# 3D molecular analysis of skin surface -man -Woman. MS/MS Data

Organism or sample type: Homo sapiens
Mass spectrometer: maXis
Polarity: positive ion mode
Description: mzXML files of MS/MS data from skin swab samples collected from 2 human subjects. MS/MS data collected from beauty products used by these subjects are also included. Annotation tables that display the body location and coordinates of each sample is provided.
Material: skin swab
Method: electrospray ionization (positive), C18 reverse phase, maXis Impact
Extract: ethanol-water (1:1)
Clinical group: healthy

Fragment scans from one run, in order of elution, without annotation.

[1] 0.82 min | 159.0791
97.973 | 24; 106.997 | 34; 110.975 | 24; 112.034 | 33; 116.983 | 37; 120.018 | 34; 141.960 | 100; 157.093 | 36

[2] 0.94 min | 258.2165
75.993 | 63; 115.073 | 68; 128.154 | 74; 132.101 | 53; 195.123 | 55; 205.258 | 66; 225.159 | 55; 230.007 | 63; 242.194 | 100; 243.130 | 56

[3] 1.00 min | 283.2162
97.104 | 74; 103.039 | 69; 112.085 | 79; 153.133 | 83; 179.992 | 79; 220.032 | 78; 223.130 | 100; 239.160 | 72; 248.249 | 83; 265.248 | 81

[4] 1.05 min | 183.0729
97.975 | 45; 114.964 | 36; 116.981 | 44; 141.958 | 42; 143.935 | 38; 159.971 | 48; 181.048 | 100; 181.072 | 52; 181.097 | 54; 181.172 | 46

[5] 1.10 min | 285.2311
149.048 | 54; 156.976 | 51; 185.157 | 74; 213.185 | 100; 223.097 | 60; 237.182 | 52; 265.897 | 49; 266.277 | 67; 283.131 | 54; 283.279 | 48

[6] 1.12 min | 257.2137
125.097 | 77; 130.065 | 72; 153.160 | 70; 175.019 | 74; 175.116 | 25; 187.175 | 100; 230.288 | 55; 255.112 | 30

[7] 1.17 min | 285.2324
97.065 | 68; 103.075 | 65; 116.854 | 59; 153.140 | 63; 187.186 | 59; 199.894 | 63; 205.198 | 59; 224.986 | 86; 225.111 | 60; 247.237 | 100

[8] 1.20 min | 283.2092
94.075 | 85; 125.100 | 75; 131.001 | 73; 159.137 | 80; 195.173 | 73; 225.111 | 85; 239.163 | 68; 252.965 | 67; 257.087 | 100; 264.766 | 73

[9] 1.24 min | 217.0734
128.989 | 100; 139.922 | 46; 152.997 | 52; 168.918 | 42; 174.998 | 77; 175.947 | 52; 177.007 | 66; 194.937 | 51; 201.009 | 57; 215.107 | 80

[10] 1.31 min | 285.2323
110.105 | 47; 125.102 | 56; 137.134 | 51; 139.115 | 100; 140.157 | 56; 154.097 | 68; 177.163 | 49; 239.028 | 51; 247.269 | 49; 267.174 | 49

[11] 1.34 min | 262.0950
129.158 | 100; 130.997 | 61; 132.108 | 48; 144.963 | 73; 171.929 | 53; 189.924 | 77; 198.111 | 78; 204.990 | 41; 206.017 | 53; 220.933 | 31

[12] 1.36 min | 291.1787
90.952 | 18; 98.095 | 17; 116.126 | 18; 142.126 | 24; 144.097 | 22; 146.123 | 18; 160.100 | 17; 160.137 | 100; 273.230 | 18; 274.230 | 20

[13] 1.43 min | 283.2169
112.860 | 68; 131.113 | 100; 149.133 | 76; 208.852 | 73; 223.101 | 66; 224.100 | 73; 230.016 | 73; 239.049 | 79; 272.903 | 76; 281.243 | 79

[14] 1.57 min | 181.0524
83.891 | 42; 97.975 | 36; 110.026 | 38; 133.029 | 25; 135.006 | 44; 141.961 | 100; 157.977 | 38; 159.973 | 63; 169.869 | 11; 179.078 | 34

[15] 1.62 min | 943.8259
363.117 | 82; 385.194 | 62; 454.472 | 58; 485.955 | 80; 486.864 | 40; 488.846 | 64; 665.379 | 62; 682.826 | 88; 723.834 | 100; 751.565 | 68

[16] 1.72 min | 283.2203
129.093 | 98; 192.983 | 84; 220.987 | 62; 223.089 | 62; 224.986 | 67; 229.058 | 100; 247.239 | 66; 248.256 | 95; 261.767 | 71; 268.262 | 67

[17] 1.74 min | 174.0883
106.994 | 60; 111.127 | 57; 116.981 | 59; 120.112 | 56; 129.093 | 60; 130.013 | 100; 132.008 | 63; 154.983 | 75; 158.004 | 83; 158.117 | 68

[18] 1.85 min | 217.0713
82.108 | 75; 130.963 | 78; 141.979 | 82; 144.089 | 100; 145.087 | 68; 167.810 | 92; 172.010 | 73; 176.864 | 70; 177.068 | 58; 215.002 | 83

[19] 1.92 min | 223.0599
135.914 | 67; 141.962 | 81; 153.054 | 57; 180.998 | 65; 184.990 | 72; 188.930 | 68; 198.142 | 94; 210.913 | 78; 214.877 | 78; 221.080 | 100

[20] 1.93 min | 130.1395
98.986 | 49; 102.886 | 62; 110.980 | 78; 113.964 | 100

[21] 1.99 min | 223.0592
93.074 | 83; 113.966 | 63; 141.960 | 100; 172.114 | 71; 176.074 | 65; 182.987 | 75; 183.817 | 83; 185.028 | 82; 187.093 | 89; 198.153 | 88

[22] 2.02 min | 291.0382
118.070 | 25; 123.050 | 50; 139.042 | 67; 140.046 | 21; 147.053 | 27; 160.134 | 100; 165.056 | 39; 169.055 | 25; 242.241 | 22; 273.217 | 31

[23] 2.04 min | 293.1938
111.145 | 30; 120.081 | 30; 123.046 | 41; 139.040 | 88; 142.122 | 35; 143.136 | 29; 160.134 | 100; 162.065 | 29; 228.098 | 34; 273.217 | 32

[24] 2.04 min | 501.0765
174.033 | 67; 234.115 | 80; 298.136 | 90; 365.000 | 100; 382.885 | 98; 408.078 | 67; 411.047 | 92; 422.347 | 92; 426.065 | 67; 482.080 | 61

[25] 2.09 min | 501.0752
137.067 | 67; 198.215 | 65; 209.024 | 84; 255.065 | 79; 300.146 | 57; 313.066 | 62; 391.117 | 90; 407.018 | 90; 417.133 | 87; 469.734 | 100

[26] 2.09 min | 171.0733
109.110 | 58; 111.015 | 100; 113.957 | 68; 125.856 | 73; 132.008 | 71; 135.126 | 86; 144.090 | 76; 150.112 | 64; 168.983 | 51; 169.050 | 81

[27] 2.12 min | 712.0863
127.039 | 77; 139.042 | 75; 247.063 | 84; 289.050 | 79; 351.151 | 82; 433.105 | 75; 501.149 | 82; 517.148 | 100; 555.710 | 81; 635.517 | 91

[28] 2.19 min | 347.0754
76.085 | 16; 107.016 | 20; 110.042 | 17; 133.098 | 16; 135.045 | 17; 153.056 | 28; 185.083 | 100; 186.085 | 15; 318.040 | 15; 327.083 | 17

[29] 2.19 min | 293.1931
108.083 | 20; 114.092 | 15; 142.122 | 14; 151.045 | 18; 160.135 | 100; 162.139 | 17; 185.041 | 14; 253.082 | 14; 288.073 | 14; 291.192 | 17

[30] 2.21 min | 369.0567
127.035 | 70; 182.914 | 64; 183.036 | 60; 183.084 | 77; 187.006 | 70; 211.087 | 57; 220.000 | 100; 223.125 | 50; 350.350 | 59; 367.212 | 53
